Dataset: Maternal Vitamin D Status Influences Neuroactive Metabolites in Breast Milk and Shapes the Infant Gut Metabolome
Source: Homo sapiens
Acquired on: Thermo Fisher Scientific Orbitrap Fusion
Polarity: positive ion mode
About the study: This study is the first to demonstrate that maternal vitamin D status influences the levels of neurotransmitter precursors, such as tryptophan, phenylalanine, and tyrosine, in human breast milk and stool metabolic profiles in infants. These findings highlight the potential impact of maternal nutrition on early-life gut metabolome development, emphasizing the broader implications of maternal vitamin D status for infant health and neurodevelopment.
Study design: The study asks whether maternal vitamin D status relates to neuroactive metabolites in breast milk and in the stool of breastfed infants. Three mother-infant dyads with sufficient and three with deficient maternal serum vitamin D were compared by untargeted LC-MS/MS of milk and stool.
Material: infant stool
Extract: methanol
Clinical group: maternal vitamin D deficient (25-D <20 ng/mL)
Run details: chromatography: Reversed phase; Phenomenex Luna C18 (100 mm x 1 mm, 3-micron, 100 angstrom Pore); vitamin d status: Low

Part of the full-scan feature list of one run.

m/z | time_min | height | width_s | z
605.296 | 12.99 | 4.3e4 | 10 | 1
325.151 | 13.00 | 4.5e4 | 8 | 1
488.231 | 13.00 | 3.7e4 | 8 | 1
473.242 | 13.01 | 2.8e4 | 10 | -
528.255 | 13.02 | 1.2e5 | 10 | 1
402.285 | 13.02 | 4.9e4 | 8 | 1
288.217 | 13.03 | 5.0e4 | 7 | 1
424.280 | 13.04 | 1.0e5 | 8 | 1
231.138 | 13.04 | 4.8e4 | 10 | 2
470.260 | 13.04 | 3.7e4 | 9 | 1
362.171 | 13.05 | 5.1e4 | 14 | -
340.209 | 13.06 | 1.1e5 | 9 | 2
128.951 | 13.07 | 1.2e5 | 348 | -
348.722 | 13.07 | 4.6e4 | 8 | 2
393.238 | 13.07 | 2.8e4 | 7 | -
416.300 | 13.08 | 1.6e5 | 8 | 1
382.220 | 13.08 | 1.0e5 | 8 | 1
443.285 | 13.08 | 4.2e4 | 9 | -
501.290 | 13.08 | 3.7e4 | 8 | 2
460.311 | 13.09 | 4.7e4 | 10 | -
445.219 | 13.09 | 4.5e4 | 7 | -
208.627 | 13.09 | 3.3e4 | 9 | 2
488.343 | 13.09 | 2.9e4 | 9 | 1
390.733 | 13.10 | 4.1e4 | 8 | 2
301.155 | 13.10 | 3.4e4 | 17 | -
413.262 | 13.10 | 3.0e4 | 8 | -
185.081 | 13.11 | 6.7e4 | 7 | 1
139.075 | 13.11 | 5.8e4 | 8 | -
492.234 | 13.11 | 4.5e4 | 11 | 1
382.721 | 13.11 | 3.8e4 | 9 | -
179.064 | 13.12 | 1.6e5 | 13 | 1
330.227 | 13.12 | 4.5e4 | 10 | 1
422.174 | 13.12 | 1.1e5 | 10 | 1
505.294 | 13.12 | 2.8e4 | 7 | -
244.637 | 13.12 | 2.7e4 | 8 | -
362.222 | 13.17 | 8.5e4 | 9 | -
257.684 | 13.17 | 8.3e4 | 8 | -
523.303 | 13.17 | 4.5e4 | 11 | -
370.736 | 13.17 | 3.9e4 | 9 | -
346.238 | 13.17 | 3.5e4 | 9 | 1
374.253 | 13.18 | 6.0e4 | 8 | 1
362.724 | 13.19 | 3.0e4 | 10 | 2
343.164 | 13.20 | 3.1e4 | 8 | -
404.233 | 13.21 | 7.2e4 | 9 | 2
321.610 | 13.21 | 5.3e4 | 9 | 2
147.325 | 13.21 | 2.9e4 | 7 | -
412.746 | 13.22 | 4.4e4 | 9 | -
545.316 | 13.23 | 6.3e4 | 11 | 2
421.259 | 13.23 | 3.1e4 | 8 | 2
418.233 | 13.23 | 3.0e4 | 8 | 1
487.311 | 13.24 | 3.3e4 | 11 | 1
319.129 | 13.25 | 1.1e5 | 8 | 1
589.322 | 13.25 | 9.0e4 | 6 | -
303.170 | 13.25 | 6.4e4 | 12 | 1
562.343 | 13.25 | 3.8e4 | 10 | 2
301.118 | 13.25 | 4.1e4 | 8 | 1
369.249 | 13.26 | 3.3e4 | 14 | -
504.337 | 13.27 | 3.5e4 | 13 | -
266.102 | 13.27 | 3.2e4 | 7 | -
307.165 | 13.28 | 6.3e4 | 18 | -
392.749 | 13.29 | 3.1e4 | 9 | -
384.235 | 13.30 | 6.0e4 | 10 | 1
305.150 | 13.30 | 3.0e4 | 14 | -
229.191 | 13.31 | 1.3e5 | 8 | 1
310.201 | 13.31 | 1.2e5 | 10 | 1
413.151 | 13.32 | 3.4e4 | 8 | 2
280.086 | 13.33 | 5.8e4 | 8 | -
358.259 | 13.33 | 4.1e4 | 10 | 1
434.759 | 13.33 | 2.9e4 | 9 | 2
457.288 | 13.33 | 2.8e4 | 8 | 2
567.329 | 13.34 | 9.0e4 | 12 | 2
408.213 | 13.34 | 7.3e4 | 8 | 1
426.246 | 13.34 | 6.9e4 | 8 | 2
466.291 | 13.34 | 3.4e4 | 7 | 1
575.842 | 13.34 | 2.7e4 | 8 | 2
146.961 | 13.35 | 3.9e4 | 129 | -
481.257 | 13.35 | 3.0e4 | 7 | -
598.371 | 13.36 | 3.1e4 | 8 | 2
584.356 | 13.36 | 3.7e4 | 11 | 2
597.855 | 13.36 | 2.8e4 | 11 | -
450.296 | 13.38 | 8.9e4 | 13 | 1
402.285 | 13.39 | 6.1e4 | 10 | 1
406.248 | 13.40 | 4.2e4 | 9 | -
265.987 | 13.40 | 4.3e4 | 8 | -
589.342 | 13.41 | 9.6e4 | 12 | 2
371.156 | 13.41 | 5.5e4 | 17 | -
307.014 | 13.41 | 3.7e4 | 8 | -
548.363 | 13.41 | 3.6e4 | 11 | -
262.016 | 13.41 | 3.2e4 | 8 | -
120.081 | 13.42 | 7.8e4 | 7 | -
166.086 | 13.42 | 7.5e4 | 8 | 1
606.368 | 13.42 | 5.6e4 | 10 | 1
531.337 | 13.42 | 3.7e4 | 9 | -
162.091 | 13.42 | 3.3e4 | 8 | -
620.384 | 13.42 | 3.3e4 | 11 | 2
398.163 | 13.42 | 2.8e4 | 10 | 1
332.243 | 13.43 | 7.6e4 | 10 | 1
190.086 | 13.43 | 2.7e4 | 8 | -
448.259 | 13.43 | 4.3e4 | 9 | -
372.249 | 13.43 | 2.9e4 | 8 | -
